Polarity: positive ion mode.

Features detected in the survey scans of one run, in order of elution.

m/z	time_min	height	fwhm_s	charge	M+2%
678.677	17.55	2.6e1	5	-	-
359.249	17.55	1.8e1	5	-	-
554.559	17.56	3.8e1	6	-	-
510.502	17.56	2.0e1	5	-	-
406.335	17.56	2.0e1	8	-	-
644.600	17.57	4.1e1	4	-	-
496.473	17.57	1.4e1	6	-	-
487.359	17.58	2.2e1	6	-	-
656.590	17.58	2.2e1	4	-	-
128.146	17.58	2.0e1	3	-	-
413.269	17.59	3.1e1	7	-	-
579.556	17.59	2.8e1	10	-	-
553.541	17.59	2.4e1	3	-	-
714.671	17.59	1.5e1	4	-	-
754.702	17.59	8.1e0	4	-	-
580.572	17.60	4.3e1	4	1	-
129.988	17.60	3.2e1	14	-	-
443.328	17.60	2.3e1	3	-	-
690.678	17.60	2.2e1	5	-	-
506.471	17.60	1.7e1	7	-	-
232.018	17.60	1.2e1	4	-	-
467.107	17.61	3.4e1	3	-	-
576.543	17.61	3.4e1	5	-	-
573.495	17.61	2.2e1	4	-	-
712.647	17.61	1.5e1	3	-	-
359.238	17.61	1.4e1	8	-	-
157.086	17.61	1.3e1	10	-	-
610.617	17.61	3.6e1	4	-	-
650.655	17.61	3.6e1	3	-	-
141.139	17.61	1.4e1	2	-	-
102.092	17.62	2.0e1	12	-	-
512.525	17.62	1.8e1	5	-	-
659.620	17.62	1.6e1	7	-	-
530.846	17.63	2.5e1	7	-	-
838.821	17.63	2.3e1	6	-	-
693.718	17.63	1.3e1	4	-	-
1074.738	17.63	1.2e1	5	-	-
632.596	17.64	4.1e1	10	-	-
568.570	17.64	3.0e1	4	-	-
938.795	17.64	1.2e1	5	-	-
634.877	17.65	3.9e1	4	-	-
596.593	17.65	3.8e1	5	-	-
469.925	17.65	3.6e1	9	-	-
550.517	17.65	3.5e1	7	-	-
549.520	17.65	2.1e1	4	-	-
684.620	17.65	1.9e1	5	-	-
770.856	17.65	1.8e1	7	-	-
613.531	17.65	1.5e1	5	-	-
190.983	17.65	1.2e1	5	-	-
637.840	17.65	9.1e0	3	-	-
551.515	17.66	2.3e1	3	-	-
870.782	17.66	1.9e1	5	-	-
696.655	17.66	1.6e1	6	-	-
644.607	17.67	3.4e1	5	-	-
666.665	17.67	3.3e1	4	-	-
537.903	17.67	2.2e1	6	-	-
625.635	17.67	1.8e1	5	-	-
589.546	17.67	2.6e1	6	-	-
627.523	17.67	1.8e1	4	-	-
558.487	17.68	1.8e1	5	-	-
102.131	17.68	1.6e1	8	-	-
662.658	17.69	3.6e1	6	-	-
591.558	17.69	3.4e1	4	-	-
577.543	17.69	3.0e1	2	-	-
522.488	17.69	3.0e1	6	-	-
520.489	17.69	1.8e1	3	-	-
504.430	17.69	1.6e1	4	-	-
102.086	17.69	1.1e1	4	-	-
616.573	17.70	3.1e1	3	-	-
524.512	17.70	2.9e1	4	-	-
574.527	17.70	2.9e1	3	-	-
510.489	17.70	2.5e1	6	-	-
147.933	17.70	1.0e1	4	-	-
629.563	17.71	2.3e1	6	-	-
668.643	17.71	2.2e1	3	-	-
742.732	17.71	1.2e1	5	-	-
594.589	17.72	4.2e1	5	-	-
603.551	17.72	3.2e1	6	-	-
562.528	17.72	3.1e1	13	-	-
619.578	17.72	3.1e1	6	-	-
718.717	17.72	2.2e1	11	-	-
646.616	17.72	4.2e1	8	-	-
526.520	17.72	2.6e1	13	-	-
555.584	17.72	1.8e1	4	-	-
511.500	17.72	1.8e1	5	-	-
583.610	17.72	1.7e1	5	-	-
707.701	17.72	1.3e1	4	-	-
630.580	17.73	2.9e1	5	-	-
413.264	17.73	2.8e1	5	-	-
537.518	17.73	2.5e1	5	-	-
512.523	17.73	1.8e1	4	-	-
557.473	17.73	1.6e1	5	-	-
648.648	17.74	4.1e1	5	-	-
605.564	17.74	4.1e1	3	-	-
565.547	17.74	3.3e1	7	-	-
540.554	17.74	3.2e1	6	-	-
217.106	17.74	2.9e1	11	-	-
632.610	17.75	4.0e1	8	-	-
602.556	17.75	3.4e1	6	-	-
538.533	17.75	3.1e1	4	-	-
613.541	17.75	2.6e1	5	-	-
636.629	17.76	4.3e1	7	-	-
590.565	17.76	4.3e1	7	-	-
576.538	17.76	4.1e1	5	-	-
273.164	17.76	3.8e1	3	-	-
660.633	17.76	3.0e1	3	-	-
556.586	17.76	2.3e1	4	-	-
521.460	17.76	1.9e1	5	-	-
635.620	17.77	3.1e1	3	-	-
631.592	17.77	3.0e1	2	-	-
523.487	17.77	2.5e1	3	-	-
533.480	17.77	2.2e1	3	-	-
525.509	17.77	2.1e1	4	-	-
661.655	17.77	1.9e1	5	-	-
406.328	17.77	1.6e1	5	-	-
517.443	17.77	1.2e1	3	-	-
648.625	17.78	3.9e1	6	-	-
532.487	17.78	1.9e1	4	-	-
670.637	17.80	2.6e1	3	-	-
244.889	17.83	4.0e1	3	-	-
201.977	17.83	3.8e1	2	-	-
508.715	17.83	2.6e1	3	-	-
158.004	17.83	3.6e1	4	-	-
124.959	17.83	2.9e1	6	-	-
374.792	17.83	2.7e1	4	-	-
283.913	17.84	3.6e1	4	-	-
356.819	17.84	2.1e1	4	-	-
187.963	17.85	2.2e1	5	-	-
110.518	17.86	2.7e1	7	-	-
446.710	17.86	2.7e1	5	-	-
328.896	17.86	1.5e1	8	-	-
215.889	17.88	1.8e1	4	-	-
325.833	17.89	1.6e1	5	-	-
509.688	17.89	1.2e1	4	-	-
358.811	17.90	3.7e1	4	-	-
212.893	17.90	1.8e1	5	-	-
277.870	17.91	2.1e1	3	-	-
124.955	17.91	1.5e1	6	-	-
420.793	17.92	3.4e1	5	-	-
302.886	17.92	2.0e1	5	-	-
110.521	17.93	3.4e1	14	-	-
299.900	17.94	3.9e1	3	-	-
300.899	17.94	3.3e1	5	-	-
126.963	17.94	3.1e1	4	-	-
321.899	17.94	1.6e1	4	-	-
138.959	17.94	6.5e0	5	-	-
109.021	17.94	2.2e1	7	-	-
148.965	17.94	9.9e0	4	-	-
494.813	17.95	4.1e1	5	-	-
109.520	17.95	8.1e0	5	-	-
139.993	17.96	2.9e1	3	-	-
117.934	17.96	2.3e1	8	-	-
409.792	17.96	1.6e1	6	-	-
102.018	17.96	1.0e1	4	-	-
143.039	17.96	8.3e0	4	-	-
105.961	17.96	8.1e0	4	-	-
526.716	17.96	6.1e0	4	-	-
263.870	17.97	4.2e1	6	-	-
260.879	17.97	3.9e1	6	-	-
199.990	17.97	3.3e1	6	-	-
138.999	17.97	2.6e1	5	-	-
273.899	17.97	1.5e1	5	-	-
268.894	17.97	1.2e1	6	-	-
256.892	17.98	4.2e1	3	-	-
144.986	17.98	3.2e1	9	-	-
364.779	17.98	1.2e1	7	-	-
103.959	17.98	1.2e1	5	-	-
112.518	17.98	1.1e1	2	-	-
359.812	17.98	1.1e1	4	-	-
136.462	17.99	1.7e1	9	-	-
208.419	17.99	1.0e1	5	-	-
100.930	17.99	6.4e0	11	-	-
180.990	18.00	2.2e1	6	-	-
714.567	18.00	1.3e1	5	-	-
264.876	18.00	1.1e1	7	-	-
111.518	18.00	1.0e1	8	-	-
509.725	18.00	2.5e1	4	-	-
313.898	18.00	6.5e0	4	-	-
142.710	18.00	4.1e0	4	-	-
455.779	18.01	9.1e0	5	-	-
184.984	18.02	3.3e1	9	-	-
206.429	18.02	1.3e1	8	-	-
101.967	18.02	4.1e0	5	-	-
117.938	18.03	2.9e1	7	-	-
406.788	18.03	2.8e1	5	-	-
100.508	18.03	1.9e1	6	-	-
230.897	18.03	1.7e1	4	-	-
276.898	18.05	3.6e1	5	-	-
451.771	18.05	1.6e1	9	-	-
248.867	18.05	1.5e1	4	-	-
334.777	18.05	1.1e1	6	-	-
238.374	18.06	2.2e1	5	-	-
291.860	18.06	1.6e1	4	-	-
257.894	18.06	1.5e1	6	-	-
125.966	18.06	1.3e1	4	-	-
136.458	18.06	1.2e1	4	-	-
453.784	18.07	4.1e1	7	-	-
126.967	18.07	2.6e1	7	-	-
434.719	18.07	1.0e1	3	-	-
134.475	18.09	6.1e0	5	-	-
480.722	18.10	4.0e1	14	-	-
361.792	18.12	1.6e1	5	-	-
100.012	18.12	9.1e0	3	-	-
131.969	18.13	1.7e1	4	-	-
137.990	18.13	6.1e0	4	-	-
118.941	18.13	4.1e0	4	-	-
114.689	18.13	4.1e0	4	-	-
318.797	18.14	3.7e1	8	-	-
256.897	18.14	3.2e1	3	-	-
145.931	18.14	3.2e1	4	-	-
305.898	18.14	1.8e1	5	-	-
366.791	18.14	9.1e0	4	-	-
142.727	18.14	4.7e0	3	-	-
142.475	18.15	5.1e0	4	-	-
173.001	18.15	4.1e0	3	-	-
117.935	18.16	2.4e1	3	-	-
158.000	18.16	1.2e1	3	-	-
110.519	18.16	1.1e1	6	-	-
109.026	18.16	8.1e0	4	-	-
274.894	18.17	6.1e0	5	-	-
509.705	18.18	2.1e1	4	-	-
116.976	18.18	1.0e1	2	-	-
525.700	18.18	7.8e0	4	-	-
165.448	18.18	7.1e0	4	-	-
163.937	18.18	7.1e0	4	-	-
127.455	18.18	6.1e0	4	-	-
125.972	18.19	1.2e1	4	-	-
130.008	18.19	8.1e0	5	-	-
223.988	18.19	7.1e0	4	-	-
206.920	18.19	4.1e0	6	-	-
376.818	18.19	4.1e0	4	-	-
115.965	18.20	3.2e1	4	-	-
169.979	18.20	1.4e1	3	-	-
642.629	18.20	6.1e0	3	-	-
112.517	18.20	4.1e0	5	-	-
263.867	18.21	3.8e1	14	-	-
112.016	18.21	1.8e1	4	-	-
435.719	18.21	1.1e1	7	-	-
137.968	18.21	9.1e0	8	-	-
183.978	18.21	1.3e1	4	-	-
512.835	18.21	1.1e1	3	-	-
100.015	18.21	7.1e0	3	-	-
124.955	18.22	8.1e0	5	-	-
267.902	18.22	3.0e0	5	-	-
256.901	18.24	2.0e1	6	-	-
115.969	18.25	3.9e1	3	-	-
100.506	18.26	1.6e1	4	-	-
135.951	18.26	1.3e1	3	-	-
223.063	18.26	3.0e0	4	-	-
127.455	18.26	3.0e0	3	-	-
480.727	18.27	1.2e1	4	-	-
103.964	18.27	4.1e0	4	-	-
241.885	18.27	2.3e1	4	-	-
341.843	18.27	3.0e0	4	-	-
453.780	18.28	1.8e1	4	-	-
176.973	18.28	9.1e0	5	-	-
300.894	18.28	8.1e0	5	-	-
125.963	18.28	6.1e0	3	-	-
262.864	18.29	1.4e1	4	-	-
163.936	18.29	9.1e0	5	-	-
259.886	18.30	2.6e1	5	-	-
306.903	18.30	7.1e0	3	-	-
471.797	18.30	7.1e0	4	-	-
138.973	18.31	5.1e0	4	-	-
148.976	18.31	4.1e0	3	-	-
140.958	18.32	2.0e1	12	-	-
163.103	18.32	3.2e0	2	-	-
131.974	18.32	1.2e1	3	-	-
108.964	18.32	8.1e0	4	-	-
111.974	18.33	3.6e1	4	-	-
101.961	18.33	1.3e1	2	-	-
146.940	18.33	1.2e1	6	-	-
287.892	18.34	3.8e1	5	-	-
100.511	18.34	1.1e1	7	-	-
149.953	18.35	1.1e1	4	-	-
262.860	18.36	1.5e1	3	-	-
139.027	18.36	7.1e0	2	-	-
114.080	18.36	6.1e0	4	-	-
141.855	18.36	4.1e0	3	-	-
152.999	18.36	3.3e0	4	-	-
116.979	18.36	3.0e0	4	-	-
154.968	18.37	2.0e1	5	-	-
214.904	18.37	3.0e0	3	-	-
276.897	18.38	1.6e1	8	-	-
406.788	18.38	9.1e0	7	-	-
153.945	18.38	8.1e0	5	-	-
101.969	18.38	4.6e0	5	-	-
259.889	18.38	2.0e1	4	-	-
410.782	18.38	7.1e0	3	-	-
110.018	18.39	1.7e1	2	-	-
184.990	18.39	1.6e1	4	-	-
115.969	18.40	1.6e1	4	-	-
420.784	18.40	5.1e0	5	-	-
112.960	18.42	1.9e1	4	-	-
140.965	18.42	1.2e1	4	-	-
242.880	18.42	7.1e0	7	-	-
111.020	18.43	1.3e1	4	-	-
140.999	18.43	8.1e0	3	-	-
105.964	18.43	8.1e0	9	-	-
117.937	18.44	2.7e1	12	-	-
303.884	18.45	1.5e1	7	-	-
163.941	18.45	1.0e1	6	-	-
100.939	18.45	7.1e0	4	-	-
156.973	18.47	1.6e1	5	-	-
101.965	18.47	5.1e0	3	-	-
464.751	18.48	3.0e0	4	-	-
115.964	18.49	1.8e1	6	-	-
124.953	18.49	3.0e0	5	-	-
163.103	18.50	4.1e0	4	-	-
303.881	18.51	1.3e1	5	-	-
102.010	18.51	6.8e0	4	-	-
100.513	18.51	5.1e0	8	-	-
129.952	18.51	4.1e0	7	-	-
125.966	18.52	7.1e0	12	-	-
235.875	18.53	1.3e1	4	-	-
107.953	18.53	9.1e0	4	-	-
262.869	18.54	1.1e1	5	-	-
159.970	18.54	3.3e1	6	-	-
156.969	18.54	1.0e1	8	-	-
248.861	18.54	6.1e0	6	-	-
100.015	18.54	4.1e0	3	-	-
119.951	18.54	3.0e0	3	-	-
100.934	18.55	1.1e1	7	-	-
163.943	18.56	1.6e1	4	-	-
217.853	18.56	4.3e0	4	-	-
116.947	18.56	3.0e0	4	-	-
408.789	18.57	1.9e1	7	-	-
318.793	18.57	6.1e0	2	-	-
109.960	18.57	3.0e0	8	-	-
144.955	18.59	5.8e0	5	-	-
126.963	18.60	9.1e0	2	-	-
111.973	18.60	1.1e1	6	-	-
144.936	18.60	4.8e0	4	-	-
302.905	18.60	4.1e0	4	-	-
361.793	18.62	3.0e0	5	-	-
140.996	18.63	8.1e0	3	-	-
142.964	18.64	3.8e1	15	-	-
182.984	18.64	3.1e1	4	-	-
470.820	18.64	5.1e0	4	-	-
159.963	18.65	3.3e1	3	-	-
135.947	18.65	3.1e1	9	-	-
100.931	18.65	1.1e1	4	-	-
107.951	18.65	1.1e1	5	-	-
125.969	18.65	5.1e0	6	-	-
102.088	18.65	3.0e0	3	-	-
114.970	18.66	2.0e1	8	-	-
265.856	18.66	1.2e1	6	-	-
140.968	18.66	1.0e1	5	-	-
256.893	18.66	9.1e0	5	-	-
108.960	18.66	4.1e0	4	-	-
186.959	18.68	3.8e1	9	1	-
182.975	18.69	2.4e1	3	-	-
512.828	18.69	7.5e0	4	-	-
147.947	18.69	5.1e0	6	-	-
149.041	18.69	4.1e0	4	-	-
111.971	18.71	9.1e0	6	-	-
263.867	18.72	1.9e1	6	-	-
301.886	18.73	6.1e0	3	-	-
152.958	18.73	3.0e0	3	-	-
117.937	18.74	3.0e1	19	-	-
258.888	18.74	2.9e1	8	-	-
135.949	18.74	2.4e1	7	-	-
208.941	18.74	4.1e0	5	-	-
186.962	18.76	3.9e1	5	-	-
408.795	18.76	1.8e1	9	-	-
114.965	18.76	1.6e1	10	-	-
186.958	18.78	3.7e1	4	-	-
159.967	18.78	1.8e1	3	-	-
480.748	18.79	4.1e0	3	-	-
114.085	18.80	3.0e0	6	-	-
139.965	18.81	2.8e1	10	-	-
146.942	18.81	2.0e1	27	-	-
101.970	18.82	6.1e0	6	-	-
102.020	18.82	3.0e0	2	-	-
142.960	18.83	3.1e1	9	-	-
163.942	18.83	2.0e1	11	-	-
100.930	18.83	1.1e1	7	-	-
408.784	18.85	1.5e1	5	-	-
116.952	18.85	6.1e0	4	-	-
154.969	18.86	1.0e1	4	-	-
318.801	18.86	3.0e0	4	-	-
258.885	18.87	2.7e1	6	-	-
304.890	18.88	6.1e0	5	-	-
135.945	18.90	2.7e1	23	-	-
184.983	18.90	1.1e1	3	-	-
126.970	18.91	4.1e0	3	-	-
118.947	18.93	4.2e1	5	-	-
103.956	18.93	3.0e0	4	-	-
117.936	18.94	3.3e1	13	-	-
408.786	18.94	1.5e1	4	-	-
186.955	18.95	2.9e1	8	-	-
158.002	18.95	1.2e1	4	-	-
106.994	18.95	5.1e0	4	-	-
116.956	18.96	7.1e0	4	-	-
297.084	18.96	3.0e0	4	-	-
512.844	18.97	8.1e0	4	-	-
126.958	18.97	4.2e0	3	-	-
246.876	18.98	1.1e1	3	-	-
107.953	18.98	1.7e1	18	-	-
275.886	18.98	6.1e0	5	-	-
